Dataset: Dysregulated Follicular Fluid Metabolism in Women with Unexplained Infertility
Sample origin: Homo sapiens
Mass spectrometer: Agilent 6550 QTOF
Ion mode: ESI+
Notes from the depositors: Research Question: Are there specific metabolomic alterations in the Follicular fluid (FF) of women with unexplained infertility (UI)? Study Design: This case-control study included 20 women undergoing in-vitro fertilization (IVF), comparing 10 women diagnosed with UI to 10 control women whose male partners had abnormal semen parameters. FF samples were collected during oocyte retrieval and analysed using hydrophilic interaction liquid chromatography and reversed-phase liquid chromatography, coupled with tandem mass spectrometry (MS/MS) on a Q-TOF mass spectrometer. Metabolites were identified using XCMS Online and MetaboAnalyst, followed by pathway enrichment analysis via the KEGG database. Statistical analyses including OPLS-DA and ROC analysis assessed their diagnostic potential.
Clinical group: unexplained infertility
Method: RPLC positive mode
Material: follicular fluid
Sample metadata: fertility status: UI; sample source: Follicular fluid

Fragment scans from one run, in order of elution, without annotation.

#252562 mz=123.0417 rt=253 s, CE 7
122.057 3
123.042 100
123.079 5

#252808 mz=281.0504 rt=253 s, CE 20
120.950 47
123.042 73
124.042 38
125.919 9
133.084 46
135.088 34
139.072 30
151.071 100
158.027 19
167.068 50
173.053 85
195.099 25
197.960 5
202.014 15
211.082 15
218.992 26
247.078 28

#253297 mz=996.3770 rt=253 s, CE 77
108.940 8
111.044 7
138.051 6
152.073 4
166.084 5
180.098 10
202.013 4
208.128 100
209.130 19
210.136 4
230.107 6
270.999 4
280.955 7
310.048 4
315.072 6
346.050 4
360.076 5
362.100 7
455.983 4
475.093 5
502.909 4
532.957 4

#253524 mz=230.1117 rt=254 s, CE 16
111.042 52
113.959 12
123.044 39
129.006 22
130.975 18
130.991 12
131.047 37
133.004 23
139.036 100
140.040 9
142.084 23
147.019 24
148.941 16
149.057 35
157.000 23
175.012 40
184.995 13
187.994 14
201.073 60
202.077 13
203.005 81
230.113 59

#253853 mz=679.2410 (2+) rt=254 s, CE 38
108.940 10
117.001 3
137.046 3
149.052 3
151.070 5
154.982 19
179.087 3
195.099 3
208.129 26
362.104 100
380.085 3
383.972 2
407.028 3
473.091 4

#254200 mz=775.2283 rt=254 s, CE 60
111.040 2
138.053 2
180.098 14
208.130 100
209.134 4
256.961 2
362.102 3
421.078 2

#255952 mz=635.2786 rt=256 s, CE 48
111.042 2
167.067 3
177.089 2
180.099 2
208.131 100
259.070 2

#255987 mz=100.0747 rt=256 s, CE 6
100.074 100
100.112 1
100.129 1

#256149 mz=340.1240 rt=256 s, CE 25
123.040 8
132.999 10
139.073 10
151.072 32
152.076 6
152.103 5
167.066 8
173.054 84
174.057 14
179.088 11
180.100 11
195.098 18
201.073 10
208.129 100
208.786 4
210.131 5
216.117 7
217.081 9
230.111 25
232.002 5
253.008 6
269.991 5

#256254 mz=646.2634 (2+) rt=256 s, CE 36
179.088 3
180.096 6
208.130 100
209.134 6
259.066 2
294.068 2
340.111 4
391.050 12
547.234 3

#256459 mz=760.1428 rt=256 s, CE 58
138.053 6
166.082 2
179.093 3
180.097 8
208.129 100

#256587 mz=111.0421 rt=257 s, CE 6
110.059 1
110.093 5
111.042 100
111.078 14

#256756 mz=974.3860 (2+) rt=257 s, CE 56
108.936 9
116.989 19
164.926 28
164.939 13
208.128 100
209.131 35
259.065 18
310.048 29
310.078 4
356.088 30
374.983 10
407.026 37
555.083 24
564.211 22
674.215 10
811.712 3

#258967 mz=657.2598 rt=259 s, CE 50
132.999 10
138.050 7
149.052 9
151.074 7
173.056 59
180.099 7
195.098 22
208.130 100
209.133 10
219.049 4
230.111 34
280.908 6
281.008 3
281.049 7
310.048 3
327.049 5
328.055 5
362.103 5
363.022 5
364.005 5
374.837 6
405.013 8

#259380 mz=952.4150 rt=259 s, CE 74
208.130 100
209.133 24
304.036 40
307.020 48
370.779 22
397.041 35
621.900 45
640.986 22
658.340 33
917.834 10

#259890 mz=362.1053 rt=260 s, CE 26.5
102.090 24
108.940 72
123.114 4
124.118 3
137.091 2
153.973 5
154.981 28
166.082 3
179.059 4
179.087 4
180.100 4
181.097 3
188.066 5
202.082 4
206.117 2
206.963 3
208.129 100
223.000 3
244.935 2
252.089 4
284.916 4
362.103 20

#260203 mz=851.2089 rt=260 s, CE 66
108.940 8
121.059 9
156.098 37
179.092 5
186.165 8
208.130 100
209.143 6
230.112 7
242.040 9
243.045 7
244.037 5
248.035 7
314.861 5
338.008 7
344.874 7
348.026 6
356.154 9
358.147 10
394.104 4
414.952 5
507.900 5
577.046 5

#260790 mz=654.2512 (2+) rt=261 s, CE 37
108.940 5
149.061 14
173.052 25
177.088 12
201.009 9
208.131 100
208.760 8
209.130 5
252.177 21
259.037 10
325.066 6
356.081 7
362.100 35
407.027 24
434.106 12
446.044 10
453.191 15
504.132 8
555.075 13
563.205 12
573.089 6
615.818 8

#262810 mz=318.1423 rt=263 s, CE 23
111.042 3
138.053 4
166.083 3
179.091 7
180.099 9
208.130 100
209.132 6

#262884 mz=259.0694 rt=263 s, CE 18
103.052 11
111.042 59
121.062 4
123.042 100
131.047 59
139.035 35
139.073 7
140.039 9
142.998 4
149.056 51
151.072 60
152.074 6
157.001 4
166.984 3
167.068 45
175.011 12
177.088 22
181.983 6
184.996 7
203.006 58
213.026 8
259.069 11

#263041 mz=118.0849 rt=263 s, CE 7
117.053 1
118.063 8
118.085 100

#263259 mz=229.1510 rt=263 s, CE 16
102.090 1
114.052 5
114.089 2
115.090 3
116.068 2
123.113 1
124.073 1
125.093 1
129.992 4
130.974 1
142.082 28
156.974 1
161.956 2
164.101 1
170.073 2
175.009 1
186.094 2
187.083 1
201.070 4
203.005 1
211.159 1
229.150 100

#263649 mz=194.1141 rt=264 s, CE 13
105.025 4
107.047 27
107.083 8
110.952 5
116.994 5
118.991 8
129.106 3
135.041 100
136.045 15
136.969 5
138.063 10
148.019 5
153.097 3
166.087 3
176.113 5
177.032 2
194.113 65

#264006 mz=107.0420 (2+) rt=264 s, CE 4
109.061 82
109.099 100
110.055 44
110.092 35
111.033 38

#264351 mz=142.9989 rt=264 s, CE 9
100.073 17
100.957 31
101.077 100
101.933 8
103.050 36
114.051 15
115.050 51
117.057 3
118.062 25
127.047 7
128.062 10
130.056 15

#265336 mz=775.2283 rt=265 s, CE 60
122.057 2
166.082 2
179.092 7
180.098 4
208.130 100
209.133 5
278.904 3
349.963 3
362.107 2
509.707 3

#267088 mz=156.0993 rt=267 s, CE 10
109.081 1
110.094 9
111.102 1
112.107 1
138.092 1
156.100 100

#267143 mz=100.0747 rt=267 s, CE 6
100.035 1
100.074 100
100.112 1
100.317 1

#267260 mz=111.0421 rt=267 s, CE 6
110.094 3
111.042 100
111.078 8

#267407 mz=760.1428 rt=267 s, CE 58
108.939 2
111.041 4
137.042 2
138.053 13
151.061 2
179.089 5
180.099 11
208.129 100
209.128 3
327.028 3
354.906 2

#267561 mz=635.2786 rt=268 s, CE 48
138.052 6
149.056 2
151.074 3
152.104 4
168.072 2
177.086 3
180.097 3
208.129 100
259.065 5

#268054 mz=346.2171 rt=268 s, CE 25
101.022 4
102.090 100
103.093 4
123.114 23
128.105 6
145.047 4
346.217 4

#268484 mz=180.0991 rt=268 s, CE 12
104.006 2
109.049 3
109.100 2
111.042 15
112.044 4
113.974 2
117.065 3
119.051 2
120.042 4
120.978 2
121.022 9
121.097 2
122.018 2
123.052 4
135.043 2
137.042 3
137.054 2
138.031 2
138.052 46
139.057 4
139.986 3
180.099 100

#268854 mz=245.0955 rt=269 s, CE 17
113.973 8
118.063 14
120.077 6
128.026 10
128.958 3
129.018 5
129.990 7
130.061 15
132.077 5
133.100 3
144.040 3
144.077 18
146.058 72
154.069 4
159.089 21
170.055 3
173.093 4
188.067 45
189.070 4
201.101 3
215.098 3
245.096 100

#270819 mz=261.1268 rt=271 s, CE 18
101.012 2
111.040 1
112.045 2
119.082 3
123.040 8
124.045 8
125.049 1
132.050 5
138.024 1
140.038 1
140.076 1
150.061 3
152.074 10
169.072 4
175.009 1
179.105 1
184.998 3
203.006 3
203.104 2
204.008 3
243.200 3
261.126 100

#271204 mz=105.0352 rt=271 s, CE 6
104.067 8
104.106 11
104.964 4
105.035 100
105.068 36
105.110 14

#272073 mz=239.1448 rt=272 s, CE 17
107.086 21
113.974 43
117.051 58
119.046 32
120.952 18
123.078 20
130.025 29
131.114 72
132.114 22
133.083 100
138.961 21
140.956 47
143.984 26
151.092 24
152.034 52
163.093 18
167.102 28
172.073 29
196.998 22
198.997 24
208.130 17
223.093 17

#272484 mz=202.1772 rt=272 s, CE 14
102.089 61
102.924 7
102.997 2
103.094 3
105.068 7
114.982 7
123.113 4
125.965 3
127.020 3
131.087 3
139.035 8
142.084 3
143.000 8
146.060 3
157.070 3
158.062 3
159.088 6
160.096 4
175.010 7
185.055 3
185.128 3
202.177 100

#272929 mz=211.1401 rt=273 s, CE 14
100.967 7
110.055 9
111.042 9
112.044 8
113.068 8
114.088 15
124.050 9
127.086 8
138.046 8
138.080 7
140.056 7
151.037 26
151.109 16
154.070 10
165.050 7
166.124 7
168.090 16
181.101 20
182.104 12
183.107 7
192.097 10
211.141 100

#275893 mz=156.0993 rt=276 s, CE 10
100.074 1
107.042 4
110.094 11
111.102 7
114.946 2
156.099 100

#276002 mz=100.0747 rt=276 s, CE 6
100.074 100
100.115 1

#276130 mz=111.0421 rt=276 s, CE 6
110.066 2
111.042 100
111.078 6

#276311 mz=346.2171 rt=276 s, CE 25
102.089 100
103.093 2
123.115 28
145.047 4
250.093 3
287.124 2
346.216 6

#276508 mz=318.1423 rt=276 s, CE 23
111.041 4
138.052 5
149.057 4
151.073 2
166.083 7
167.067 3
177.088 3
179.092 5
180.099 10
203.007 3
208.129 100
209.133 6

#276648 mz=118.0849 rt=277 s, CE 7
117.068 1
118.062 3
118.085 100

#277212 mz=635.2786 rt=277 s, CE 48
138.051 3
139.034 3
167.067 5
177.084 3
179.091 5
180.099 7
208.130 100
213.024 4

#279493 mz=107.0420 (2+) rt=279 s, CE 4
109.074 43
109.100 100
110.066 23
111.040 36

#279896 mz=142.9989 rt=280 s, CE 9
103.953 51
115.053 100
115.084 38
117.066 54
118.062 55
127.020 60
128.056 18
130.075 53

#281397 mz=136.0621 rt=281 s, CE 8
105.068 82
108.043 100
119.056 85
121.024 42

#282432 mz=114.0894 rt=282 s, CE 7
113.958 1
114.089 100
114.126 1

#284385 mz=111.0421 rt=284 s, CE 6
110.059 2
111.018 1
111.042 100
111.081 4
111.095 2

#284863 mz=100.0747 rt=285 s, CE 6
100.074 100
100.129 1

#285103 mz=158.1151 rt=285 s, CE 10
100.073 1
102.087 1
112.111 1
127.090 1
158.115 100

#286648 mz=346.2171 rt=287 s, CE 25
102.090 100
103.090 3
107.085 5
111.041 4
123.114 34
128.101 3
130.963 6
135.077 3
138.051 6
139.058 4
143.084 4
163.049 3
166.083 7
170.001 4
179.102 5
180.100 12
181.100 3
185.074 3
208.131 67
209.133 5
257.091 4
285.103 3

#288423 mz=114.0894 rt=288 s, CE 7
113.962 2
114.089 100

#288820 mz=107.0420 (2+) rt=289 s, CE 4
103.052 22
109.063 31
109.099 98
109.129 7
111.040 100

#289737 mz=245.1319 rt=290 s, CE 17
102.090 100
103.093 12
114.983 6
115.035 5
123.114 15
127.020 6
129.089 5
129.990 5
130.062 5
137.055 8
142.074 9
145.964 5
146.058 11
146.997 5
147.117 6
159.053 6
159.089 16
184.165 5
201.098 5
203.983 6
228.135 5
245.131 74

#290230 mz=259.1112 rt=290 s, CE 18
103.052 3
111.041 8
119.892 6
123.043 20
124.949 3
131.047 16
139.037 6
140.955 5
149.057 14
151.074 6
152.076 5
157.000 3
167.066 4
169.996 3
172.016 3
177.084 5
182.981 4
198.999 4
203.007 16
227.195 3
231.040 8
259.111 100

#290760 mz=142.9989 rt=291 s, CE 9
100.957 47
101.953 62
102.027 21
102.922 41
103.052 26
106.005 26
115.051 100
116.059 25
117.057 60
126.087 19

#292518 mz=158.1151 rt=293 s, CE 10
158.115 100
158.163 2
